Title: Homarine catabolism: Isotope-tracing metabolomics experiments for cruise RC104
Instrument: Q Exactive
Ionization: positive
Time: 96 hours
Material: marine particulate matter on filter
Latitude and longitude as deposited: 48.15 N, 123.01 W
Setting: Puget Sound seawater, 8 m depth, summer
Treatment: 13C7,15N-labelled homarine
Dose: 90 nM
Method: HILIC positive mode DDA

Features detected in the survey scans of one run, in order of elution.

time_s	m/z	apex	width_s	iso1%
1150	142.1226	8.5e3	18	-
1152	84.0118	6.9e4	35	-
1152	334.0892	2.6e4	37	-
1152	159.0303	2.2e4	28	-
1152	77.0392	2.1e4	20	-
1152	96.0448	2.0e4	14	-
1152	273.1264	1.6e4	27	-
1152	62.9824	9.2e3	44	-
1152	125.1073	9.0e3	99	-
1152	315.9986	8.7e3	13	-
1153	186.1851	1.3e4	23	-
1153	213.2813	1.1e4	68	-
1153	375.1156	1.0e4	13	-
1153	214.9019	9.4e3	71	-
1153	226.0529	8.6e3	26	-
1155	359.1381	1.2e4	39	-
1155	116.1071	1.1e4	53	-
1155	158.1539	9.6e3	80	-
1155	301.9516	9.5e3	129	-
1155	179.0636	9.1e3	36	-
1156	112.0620	3.1e4	41	-
1156	98.0968	1.8e4	37	-
1156	319.1148	1.3e4	31	-
1156	368.9574	1.2e4	153	-
1156	243.2065	8.8e3	41	-
1156	68.0501	8.8e3	22	-
1157	437.9963	2.9e4	291	-
1157	112.0871	2.3e4	46	-
1157	74.5311	1.0e4	35	-
1157	648.8839	9.3e3	23	-
1157	182.0276	9.1e3	14	-
1157	142.9962	9.0e3	101	-
1157	470.9377	8.5e3	21	-
1159	96.0529	1.2e4	13	-
1159	132.1019	9.3e3	19	-
1159	230.0842	9.1e3	24	-
1159	99.9709	8.5e3	21	-
1160	156.9824	2.6e4	15	-
1160	524.8962	1.1e4	123	-
1162	91.0295	1.9e4	44	-
1163	198.0091	3.1e4	15	-
1163	129.1135	2.2e4	35	-
1163	142.0037	1.5e4	41	-
1163	123.0552	1.3e4	23	-
1163	150.0266	1.1e4	39	-
1165	142.0480	1.8e4	20	-
1165	66.0345	1.0e4	144	-
1165	158.0923	1.0e4	32	-
1165	280.0017	9.3e3	17	-
1166	178.1225	8.6e3	11	-
1166	241.0223	8.5e3	45	-
1168	119.0397	4.1e4	21	-
1168	284.1965	2.0e4	225	-
1168	184.0748	1.9e4	21	-
1168	340.2671	1.6e4	189	-
1168	346.9494	1.3e4	74	-
1168	416.9775	1.3e4	18	-
1169	127.0978	6.1e4	37	7
1169	130.0975	4.3e4	46	-
1169	176.1159	2.2e4	45	-
1170	219.1086	1.1e4	52	-
1170	226.0239	8.7e3	42	-
1171	73.5323	5.1e4	129	-
1171	142.0479	1.9e4	8	-
1171	132.9658	1.6e4	84	-
1171	83.0393	1.3e4	21	-
1173	103.0869	1.6e4	10	-
1173	454.9601	8.9e3	38	-
1173	173.1032	8.9e3	39	-
1174	228.1956	5.1e4	661	-
1174	165.0638	5.0e4	7	-
1174	255.9621	1.0e4	54	-
1176	176.1222	3.8e4	46	-
1176	238.1146	1.3e4	50	-
1176	229.9496	1.1e4	39	-
1176	201.0011	1.0e4	101	-
1176	240.9854	9.1e3	171	-
1177	141.0138	1.9e4	97	-
1177	145.1082	1.3e4	48	-
1177	243.0162	1.2e4	160	-
1177	172.1159	8.6e3	25	-
1179	198.0091	3.5e4	33	-
1180	95.0859	1.1e4	72	-
1180	158.1539	1.0e4	218	-
1180	162.9289	9.4e3	148	-
1180	109.1014	8.9e3	10	-
1182	280.9985	9.0e3	155	-
1182	525.8927	8.7e3	104	-
1184	165.0638	4.8e4	11	-
1184	236.0737	1.6e4	94	-
1184	324.9678	9.1e3	14	-
1185	125.0469	1.1e4	78	-
1185	295.9776	8.7e3	36	-
1187	98.9845	8.6e3	19	-
1188	315.9985	9.7e3	20	-
1188	100.0509	9.4e3	91	-
1190	225.9839	9.2e3	30	-
1191	279.1588	1.4e4	43	-
1191	81.5211	1.1e4	38	-
1191	254.9653	8.7e3	18	-
1193	119.0397	4.8e4	21	-
1193	223.0963	2.0e4	259	-
1193	142.0479	1.8e4	26	-
1194	83.0380	2.5e4	10	-
1194	383.3991	2.4e4	264	28
1194	128.0706	9.6e3	33	-
1197	663.8607	1.3e4	72	-
1198	453.9737	1.2e4	60	-
1198	368.9573	1.1e4	66	-
1198	181.9942	9.0e3	87	-
1201	165.0639	4.4e4	13	-
1201	354.9772	9.0e3	41	-
1203	194.0844	4.4e4	80	-
1203	156.9825	2.3e4	33	-
1203	311.9658	1.3e4	41	-
1203	343.2950	1.1e4	150	-
1204	117.0661	8.8e3	78	-
1206	154.0442	4.3e4	567	-
1206	415.9811	1.2e4	12	-
1207	165.0639	3.9e4	10	-
1207	123.0151	1.0e4	100	-
1207	289.9839	9.5e3	112	-
1207	68.0501	8.9e3	34	-
1208	157.9793	3.1e4	381	-
1208	128.9535	1.1e4	44	-
1208	140.0167	9.6e3	100	-
1211	180.0728	1.6e4	31	-
1213	224.9872	1.0e4	278	-
1213	136.9708	9.5e3	27	-
1213	117.1024	8.5e3	23	-
1214	142.0478	1.6e4	6	-
1214	438.9972	1.4e4	94	-
1214	418.9514	1.1e4	26	-
1214	186.9439	1.0e4	103	-
1216	119.0397	4.5e4	23	-
1216	142.0036	1.1e4	44	-
1217	125.0470	1.1e4	41	-
1217	172.1160	8.5e3	36	-
1219	206.9338	1.0e4	84	-
1219	558.9173	9.8e3	89	-
1219	499.9511	9.7e3	43	-
1219	178.0824	9.4e3	29	-
1220	396.0928	2.5e4	19	-
1220	214.9020	9.1e3	30	-
1221	198.0091	3.6e4	60	-
1221	319.1142	1.1e4	11	-
1221	74.5311	9.8e3	23	-
1224	142.0479	2.0e4	16	-
1224	259.0080	9.1e3	27	-
1227	156.9824	2.5e4	14	-
1227	199.9959	1.1e4	17	-
1231	223.0501	8.5e3	21	-
1233	91.0295	1.8e4	64	-
1233	498.9145	1.0e4	24	-
1234	165.0639	4.5e4	30	-
1234	497.9178	1.3e4	49	-
1234	123.0155	9.2e3	19	-
1236	123.0492	3.0e4	10	-
1237	177.0545	2.2e4	356	-
1237	142.0478	1.7e4	7	-
1239	104.0494	8.6e3	23	-
1240	156.9825	2.6e4	16	-
1240	131.0815	8.9e3	27	-
1243	195.9742	4.3e4	166	13
1243	212.1432	1.2e4	24	-
1243	163.0752	1.1e4	30	-
1243	374.9618	8.7e3	15	-
1246	123.0315	3.4e4	34	-
1246	142.0479	1.7e4	10	-
1246	454.9600	9.6e3	39	-
1246	286.9852	9.5e3	34	-
1247	309.9535	8.6e3	25	-
1248	116.1071	1.2e4	41	-
1250	648.8842	1.1e4	54	-
1250	268.9769	8.8e3	38	-
1251	192.9539	9.5e3	82	-
1253	226.0529	9.4e3	64	-
1253	161.1072	8.7e3	50	-
1254	119.0397	4.8e4	34	-
1254	142.0479	1.5e4	10	-
1256	165.0638	4.8e4	21	-
1256	255.9621	9.2e3	64	-
1257	164.0532	1.5e4	27	-
1257	649.8810	1.1e4	59	-
1257	197.0167	9.7e3	14	-
1257	167.1541	8.8e3	31	-
1260	127.0727	2.5e4	25	-
1264	123.0552	1.0e4	27	-
1265	62.9824	9.3e3	170	-
1265	353.9808	8.5e3	34	-
1268	165.0639	5.4e4	9	-
1268	112.0620	3.4e4	24	-
1268	69.0454	2.1e4	15	-
1268	96.0448	1.7e4	40	-
1268	172.1523	1.4e4	124	-
1269	339.2638	7.4e4	419	-
1269	142.0479	2.0e4	10	-
1269	111.0555	1.7e4	173	-
1269	142.0037	1.3e4	58	-
1269	359.1381	9.3e3	29	-
1269	237.0007	9.3e3	148	-
1269	68.0501	8.5e3	49	-
1271	260.1505	6.0e4	38	-
1271	97.0400	1.5e4	13	-
1271	319.1138	1.5e4	18	-
1271	125.0470	1.3e4	40	-
1271	498.9143	1.3e4	88	-
1271	280.9986	1.2e4	31	-
1271	60.0644	1.0e4	43	-
1271	150.0266	9.6e3	48	-
1271	159.0221	8.6e3	7	-
1271	222.9523	8.5e3	91	-
1272	159.0302	2.3e4	51	-
1272	253.9520	9.9e3	20	-
1274	103.5512	9.7e3	54	-
1274	179.0636	9.6e3	57	-
1275	123.3941	1.6e4	57	-
1275	91.0547	1.5e4	18	-
1275	89.0602	1.3e4	51	-
1275	214.9020	9.7e3	51	-
1275	131.1179	9.4e3	62	-
1277	123.0491	4.0e4	18	-
1277	87.0558	1.2e4	27	-
1277	213.2814	1.0e4	29	-
1277	199.1885	9.0e3	27	-
1278	73.5323	4.5e4	40	-
1278	273.2533	1.4e4	94	-
1278	525.8928	1.0e4	47	-
1278	123.0661	9.6e3	13	-
1279	187.1262	8.6e3	13	-
1281	119.0397	5.6e4	53	-
1281	229.1989	9.5e3	177	-
1281	232.1129	8.6e3	63	-
1282	194.0845	5.0e4	187	-
1282	142.0479	1.9e4	10	-
1282	315.0035	1.4e4	23	-
1282	166.1135	1.3e4	87	-
1282	226.1800	9.8e3	57	-
1282	181.1626	9.6e3	21	-
1284	123.0317	3.9e4	18	-
1284	164.0535	1.6e4	18	-
1284	303.9587	1.1e4	121	-
1284	192.9539	1.1e4	21	-
1284	500.9475	9.6e3	23	-
1284	181.9941	9.2e3	32	-
1285	188.9232	8.6e3	12	-
1286	214.9712	9.6e3	17	-
1286	153.0505	9.4e3	161	-
1288	115.5573	1.7e4	12	-
1288	642.8871	8.9e3	58	-
1288	336.1222	8.5e3	29	-
1289	202.9969	8.5e3	35	-
1291	236.0737	1.9e4	113	-
1292	319.1149	1.2e4	30	-
1292	234.1851	1.0e4	41	-
1294	123.0654	1.1e4	48	-
1295	142.0480	1.9e4	22	-
1295	315.9984	1.1e4	23	-
1295	260.9970	9.5e3	73	-
1297	394.0063	1.1e4	20	-
1297	81.5211	9.7e3	57	-
1298	156.9825	2.7e4	59	-
1298	147.0916	1.1e4	87	-
1299	117.0660	8.5e3	23	-
1301	524.8962	1.1e4	89	-
1302	192.9538	9.0e3	7	-
1304	220.9194	1.3e4	59	-
1304	132.1019	9.8e3	36	-
1304	100.0509	8.8e3	97	-
1307	280.9986	1.1e4	46	-
1307	179.0538	1.1e4	103	-
1307	179.0636	9.0e3	33	-
1307	104.0494	8.5e3	36	-
1308	165.0638	4.4e4	10	-
1308	236.0737	1.4e4	19	-
1308	123.3941	1.4e4	20	-
1308	301.9516	1.2e4	128	-
1308	199.9960	9.6e3	23	-
1308	558.9171	9.0e3	114	-
1310	138.9687	9.4e3	111	-
1311	103.0869	2.8e4	9	-
1312	142.0478	1.9e4	7	-
1312	289.9839	1.0e4	66	-
1312	649.8811	9.7e3	29	-
1314	89.0602	1.2e4	10	-
1314	499.9510	8.8e3	54	-
1315	165.0639	5.7e4	20	-
1315	197.0168	8.9e3	26	-
1315	663.8605	8.6e3	17	-
1315	167.0126	8.6e3	35	-
1317	436.3418	3.4e4	7	-
1317	512.8946	9.4e3	50	-
1317	178.9627	8.5e3	10	-
1321	119.0397	5.3e4	14	-
1321	142.0478	1.6e4	13	-
1325	191.9570	1.0e4	99	-
1325	162.9290	8.9e3	10	-
1327	74.5311	9.9e3	14	-
1327	663.8604	9.2e3	36	-
1328	142.0479	1.8e4	10	-
1328	115.0948	1.1e4	64	-
1330	103.5512	1.1e4	47	-
1330	343.2951	9.5e3	86	-
1330	123.0156	8.7e3	17	-
1331	163.0752	1.1e4	27	-
1331	283.9537	8.7e3	26	-
1333	73.5324	4.4e4	53	-
1333	436.3418	1.6e4	6	-
1333	226.1799	1.2e4	24	-
1333	295.9776	1.0e4	37	-
1333	86.0799	9.4e3	43	-
1333	136.9708	8.8e3	117	-
1337	99.9709	1.1e4	37	-
1338	198.0091	3.5e4	36	-
1341	162.9289	1.0e4	33	-
1341	197.0167	9.5e3	11	-
1342	213.0983	2.3e4	107	-
1342	234.1850	1.2e4	42	-
1344	229.1989	8.6e3	46	-
1345	142.0479	1.8e4	13	-
1345	142.9962	1.2e4	39	-
1345	500.9476	8.6e3	23	-
1349	161.1072	9.3e3	27	-
1352	165.0638	4.9e4	14	-
1352	198.0091	3.2e4	10	-
1352	226.0239	9.3e3	31	-
1354	156.9825	2.6e4	14	-
1355	178.1225	9.4e3	13	-
1357	119.0397	5.6e4	33	-
1357	104.0494	9.3e3	20	-
1357	144.0430	9.2e3	55	-
1357	172.1160	8.6e3	57	-
1358	125.1074	8.8e3	12	-
1358	187.1262	8.6e3	9	-
1360	165.0638	4.3e4	8	-
1360	197.9719	9.0e3	25	-
1361	206.9338	8.5e3	95	-
1364	105.0448	1.3e4	56	-
1364	88.1125	8.5e3	19	-
1365	392.2869	1.9e4	13	-
1365	315.0033	9.9e3	28	-
1367	156.9825	2.5e4	11	-
1367	142.0478	1.9e4	18	-
1368	119.0397	7.7e4	13	-
1368	198.0091	3.1e4	23	-
1368	125.0470	1.2e4	33	-
1368	243.0162	1.2e4	48	-
1369	436.3417	1.1e4	17	-
1369	111.1170	8.9e3	14	-
1371	181.9942	8.8e3	90	-
1372	123.0157	1.4e4	38	-
1372	525.8928	1.2e4	40	-
1372	84.0579	1.0e4	17	-
1372	200.0341	1.0e4	21	-
1372	199.9959	9.5e3	56	-
1374	165.0638	5.8e4	16	-
1374	224.9872	1.3e4	20	-
1374	115.0602	1.2e4	12	-
1374	74.5311	1.0e4	13	-
1375	201.0299	1.9e4	76	-
1375	269.9737	1.0e4	20	-
1375	224.0547	8.6e3	54	-
1376	123.3942	2.0e4	46	-
1376	126.0349	1.7e4	55	-
1376	226.0529	8.7e3	34	-
1378	159.0302	2.2e4	33	-
1378	123.0149	1.4e4	129	-
1378	137.0559	1.2e4	52	-
1378	225.9839	1.1e4	166	-
1378	91.0295	9.8e3	11	-
1378	558.9170	9.7e3	37	-
1378	257.1526	9.4e3	9	-
1379	247.9829	4.2e4	60	-
1379	320.1090	1.8e4	43	-
1379	279.0010	1.6e4	34	-
1379	439.9937	1.4e4	47	-
1379	274.9976	1.0e4	7	-
1379	117.1023	9.2e3	34	-
1381	415.9810	1.4e4	28	-
1381	145.0187	1.0e4	23	-
1381	165.0120	9.6e3	16	-
1382	143.0107	5.9e4	530	-
1382	270.0107	3.1e4	35	-
1382	106.0378	1.5e4	55	-
1382	223.0500	1.1e4	42	-
1382	229.9496	1.0e4	47	-
1382	453.9736	1.0e4	35	-
1382	361.9188	8.6e3	10	-
1384	203.9932	3.3e4	59	-
1384	115.5573	1.5e4	19	-
1384	123.0651	1.5e4	31	-
1384	747.8303	1.1e4	52	-
1384	153.0327	9.0e3	41	-
1385	345.9414	2.2e4	44	-
1385	542.9397	1.9e4	38	-
1385	502.9142	1.8e4	35	-
1385	175.9898	1.2e4	48	-
1385	222.0239	1.2e4	67	-
1385	152.0359	1.1e4	35	-
1385	256.9753	1.1e4	11	-
